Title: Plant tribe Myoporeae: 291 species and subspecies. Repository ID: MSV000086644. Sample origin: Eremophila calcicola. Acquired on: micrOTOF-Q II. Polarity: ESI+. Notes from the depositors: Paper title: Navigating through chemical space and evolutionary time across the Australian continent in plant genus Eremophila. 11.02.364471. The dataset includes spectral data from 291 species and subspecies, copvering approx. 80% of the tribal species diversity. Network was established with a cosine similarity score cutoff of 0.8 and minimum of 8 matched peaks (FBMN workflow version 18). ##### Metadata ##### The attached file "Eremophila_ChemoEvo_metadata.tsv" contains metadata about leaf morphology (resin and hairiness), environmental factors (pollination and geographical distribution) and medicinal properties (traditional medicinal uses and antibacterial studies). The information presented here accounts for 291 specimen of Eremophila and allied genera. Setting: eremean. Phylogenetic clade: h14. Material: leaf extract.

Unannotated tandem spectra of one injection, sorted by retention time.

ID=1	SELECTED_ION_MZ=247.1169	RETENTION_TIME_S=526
137.0597 : 12
145.0640 : 12
159.0807 : 30
159.1165 : 43
169.0995 : 11
172.0905 : 28
177.0912 : 13
183.1199 : 21
187.1094 : 100
190.1008 : 15
196.0858 : 13
205.1227 : 71
211.1122 : 30
230.1253 : 12

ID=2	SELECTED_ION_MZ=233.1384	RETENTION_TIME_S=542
105.0709 : 14
121.0643 : 20
133.1022 : 15
145.1008 : 13
146.0696 : 12
147.0748 : 15
158.0733 : 14
159.0796 : 11
161.0963 : 100
172.0842 : 9
173.0955 : 32
175.0768 : 17
177.0922 : 18
190.1000 : 27

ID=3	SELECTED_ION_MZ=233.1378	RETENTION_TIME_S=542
105.0705 : 17
121.0644 : 19
135.0787 : 11
145.1003 : 12
158.0738 : 15
159.0798 : 18
160.0898 : 13
161.0958 : 100
173.0968 : 28
175.0786 : 16
175.1113 : 12
177.0925 : 14
190.0994 : 25
191.1014 : 12

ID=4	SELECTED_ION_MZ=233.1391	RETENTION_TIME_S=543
121.0636 : 16
135.0835 : 12
145.1021 : 9
146.0699 : 13
158.0744 : 10
159.0815 : 10
161.0965 : 100
162.0991 : 13
173.0976 : 26
175.0772 : 18
175.1095 : 9
177.1002 : 10
190.1092 : 11
191.1047 : 8

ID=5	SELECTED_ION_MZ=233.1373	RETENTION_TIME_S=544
105.0691 : 10
121.0651 : 17
135.0820 : 12
145.1013 : 8
146.0742 : 8
147.0794 : 8
159.0825 : 13
161.0954 : 100
162.1027 : 16
173.0988 : 23
175.0730 : 23
177.0911 : 15
190.0961 : 26
191.1000 : 9

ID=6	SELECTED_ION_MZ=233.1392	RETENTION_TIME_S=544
105.0694 : 8
121.0667 : 10
133.1006 : 15
135.0810 : 12
145.1060 : 8
146.0720 : 12
158.0736 : 9
159.0807 : 14
161.0962 : 100
162.1035 : 13
173.0972 : 31
175.0752 : 11
177.0911 : 12
190.0999 : 21

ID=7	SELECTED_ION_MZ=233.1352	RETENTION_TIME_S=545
121.0668 : 11
145.1009 : 11
146.0761 : 8
147.0825 : 8
158.0719 : 8
159.0778 : 11
161.0952 : 100
162.1027 : 8
173.0952 : 31
175.0737 : 19
175.1339 : 7
177.0900 : 8
190.0977 : 25
191.1077 : 8

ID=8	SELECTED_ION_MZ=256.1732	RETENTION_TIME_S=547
93.0713 : 6
99.0421 : 6
105.0702 : 4
107.0847 : 13
119.0834 : 6
121.0980 : 5
123.1112 : 4
130.0908 : 4
135.1163 : 11
145.1003 : 37
146.1051 : 8
151.1073 : 4
163.1119 : 100
164.1181 : 6

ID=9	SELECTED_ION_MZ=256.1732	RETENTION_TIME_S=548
91.0557 : 3
93.0715 : 8
95.0475 : 7
107.0864 : 11
119.0833 : 5
121.0977 : 5
133.1010 : 4
135.1181 : 12
145.0998 : 38
145.1509 : 3
163.1116 : 100
164.1164 : 15
203.1475 : 4
221.1531 : 5

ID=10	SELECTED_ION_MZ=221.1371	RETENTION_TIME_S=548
79.0538 : 10
91.0564 : 17
93.0702 : 51
105.0678 : 16
107.0846 : 31
109.0620 : 8
119.0848 : 12
121.0606 : 11
121.1057 : 7
130.0739 : 20
135.1154 : 20
145.1008 : 50
163.1100 : 100
164.1151 : 16

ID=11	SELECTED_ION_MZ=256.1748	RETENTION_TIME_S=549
91.0542 : 4
93.0702 : 9
95.0484 : 4
105.0673 : 6
107.0841 : 10
119.0825 : 7
121.0621 : 3
133.0996 : 3
135.0758 : 4
135.1176 : 13
145.1006 : 29
146.1120 : 3
163.1119 : 100
164.1149 : 11

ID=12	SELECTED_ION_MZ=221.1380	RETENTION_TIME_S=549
91.0506 : 9
93.0713 : 25
95.0475 : 10
105.0687 : 19
107.0844 : 25
117.0684 : 8
119.0887 : 13
121.1015 : 8
130.0758 : 13
133.1037 : 9
135.1177 : 24
145.1022 : 44
163.1114 : 100
164.1136 : 14

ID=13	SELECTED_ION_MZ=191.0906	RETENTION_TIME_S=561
91.0551 : 6
107.0487 : 11
107.0827 : 14
117.0695 : 17
121.0643 : 100
122.0711 : 7
135.0448 : 11
135.0802 : 58
145.0642 : 8
145.1015 : 7
149.0951 : 9
155.0886 : 10
158.0740 : 17
173.0944 : 12

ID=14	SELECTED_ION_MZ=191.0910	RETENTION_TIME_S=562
91.0549 : 17
93.0727 : 8
105.0701 : 14
115.0548 : 13
116.0548 : 7
117.0697 : 11
119.0866 : 9
121.0643 : 100
122.0686 : 8
135.0443 : 29
135.0807 : 59
155.0866 : 7
158.0714 : 24
173.0954 : 13

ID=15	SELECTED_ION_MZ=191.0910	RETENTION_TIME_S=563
77.0388 : 7
91.0541 : 15
93.0690 : 6
107.0862 : 10
115.0564 : 6
117.0710 : 9
121.0645 : 100
122.0669 : 7
135.0452 : 16
135.0798 : 50
145.0994 : 9
155.0858 : 7
158.0740 : 17
173.0939 : 14

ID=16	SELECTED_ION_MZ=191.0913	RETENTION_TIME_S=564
91.0547 : 13
93.0704 : 6
105.0689 : 7
107.0841 : 6
117.0679 : 11
119.0875 : 6
121.0651 : 100
122.0678 : 6
135.0445 : 20
135.0800 : 55
136.0843 : 6
145.1006 : 8
158.0723 : 19
173.0964 : 11

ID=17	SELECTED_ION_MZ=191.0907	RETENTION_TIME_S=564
91.0549 : 12
107.0858 : 8
115.0553 : 7
117.0701 : 8
121.0647 : 100
122.0669 : 9
130.0772 : 6
135.0461 : 16
135.0807 : 51
145.1012 : 8
149.0971 : 7
155.0845 : 7
158.0733 : 17
173.0961 : 12

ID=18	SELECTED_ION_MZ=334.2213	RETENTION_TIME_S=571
86.0609 : 6
87.0430 : 9
104.0693 : 20
161.0991 : 4
175.1111 : 6
188.1160 : 4
189.1276 : 8
190.1345 : 4
231.1748 : 100
232.1815 : 18
233.1798 : 3
316.0558 : 6
318.0591 : 4
332.0728 : 14

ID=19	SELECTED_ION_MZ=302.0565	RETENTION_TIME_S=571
97.0656 : 3
107.0862 : 4
119.0875 : 3
151.1055 : 3
163.0802 : 3
177.1320 : 4
258.0540 : 14
286.0472 : 100
287.0558 : 11
288.0496 : 7

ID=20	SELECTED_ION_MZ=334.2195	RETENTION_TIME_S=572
86.0608 : 4
87.0456 : 3
104.0701 : 12
105.0727 : 3
153.0271 : 3
175.1143 : 4
175.1485 : 3
188.1153 : 6
189.1238 : 7
231.1747 : 100
232.1791 : 19
288.0508 : 3
317.0841 : 3
332.0795 : 7

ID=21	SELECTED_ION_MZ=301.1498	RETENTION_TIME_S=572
105.0701 : 5
107.0868 : 8
109.1045 : 8
135.0869 : 11
150.1044 : 8
150.1290 : 6
165.1353 : 5
195.1413 : 5
258.0540 : 12
286.0470 : 100
287.0486 : 24

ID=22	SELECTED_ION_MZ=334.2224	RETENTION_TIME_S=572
86.0607 : 5
104.0708 : 15
161.0969 : 4
175.1097 : 7
189.1302 : 7
231.1768 : 100
232.1734 : 25
233.1816 : 4
316.0922 : 4
317.0567 : 4
332.0870 : 8
332.1295 : 4

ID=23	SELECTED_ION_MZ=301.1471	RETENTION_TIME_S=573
67.0527 : 9
71.0477 : 8
81.0660 : 14
95.0888 : 9
105.0694 : 11
135.0783 : 9
150.1058 : 11
165.1332 : 9
237.1656 : 9
258.0543 : 10
286.0521 : 100
286.1756 : 8
287.0501 : 28

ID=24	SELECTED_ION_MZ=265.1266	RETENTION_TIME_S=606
123.0778 : 6
135.0791 : 22
161.1106 : 7
173.1071 : 8
177.0916 : 100
178.0947 : 22
179.1129 : 6
186.1041 : 20
201.1294 : 27
203.1432 : 5
219.1484 : 5

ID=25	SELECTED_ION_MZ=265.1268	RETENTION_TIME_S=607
119.0835 : 7
161.0933 : 5
172.0950 : 8
173.1360 : 8
177.0914 : 100
177.1553 : 5
178.0914 : 12
186.1019 : 31
187.1072 : 11
201.1263 : 47

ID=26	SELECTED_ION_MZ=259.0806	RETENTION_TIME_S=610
83.0135 : 14
97.0621 : 11
175.0784 : 14
185.1068 : 10
195.0824 : 14
199.0762 : 48
203.0687 : 31
213.0945 : 14
231.1042 : 40
232.0726 : 14
232.1003 : 14
241.0836 : 31
244.0754 : 100
245.0749 : 23

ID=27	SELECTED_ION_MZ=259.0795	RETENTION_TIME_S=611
83.0122 : 11
175.0739 : 8
199.0741 : 41
200.0823 : 11
203.0659 : 36
213.0914 : 8
214.1014 : 7
231.0706 : 13
231.1004 : 29
232.0568 : 8
241.0844 : 34
242.1066 : 8
244.0713 : 100
245.0699 : 18

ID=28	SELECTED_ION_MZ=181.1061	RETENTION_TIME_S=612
67.0524 : 18
79.0533 : 32
81.0693 : 18
91.0541 : 35
93.0696 : 85
95.0860 : 29
105.0690 : 23
107.0862 : 100
119.0843 : 24
121.0633 : 20
121.1018 : 43
135.1164 : 44
145.1013 : 21
163.1114 : 27

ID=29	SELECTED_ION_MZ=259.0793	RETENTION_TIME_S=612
83.0139 : 14
175.0793 : 18
195.0855 : 13
199.0757 : 69
203.0700 : 30
213.0907 : 24
223.0746 : 17
230.0483 : 18
231.0663 : 37
231.1015 : 62
232.1167 : 14
241.0906 : 34
242.0915 : 17
244.0741 : 100

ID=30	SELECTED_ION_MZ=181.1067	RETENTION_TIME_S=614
67.0553 : 20
69.0685 : 20
79.0547 : 33
81.0707 : 26
91.0540 : 43
93.0700 : 78
95.0852 : 33
105.0719 : 30
107.0857 : 100
119.0873 : 25
121.1017 : 52
135.1161 : 68
145.0994 : 20
163.1105 : 25
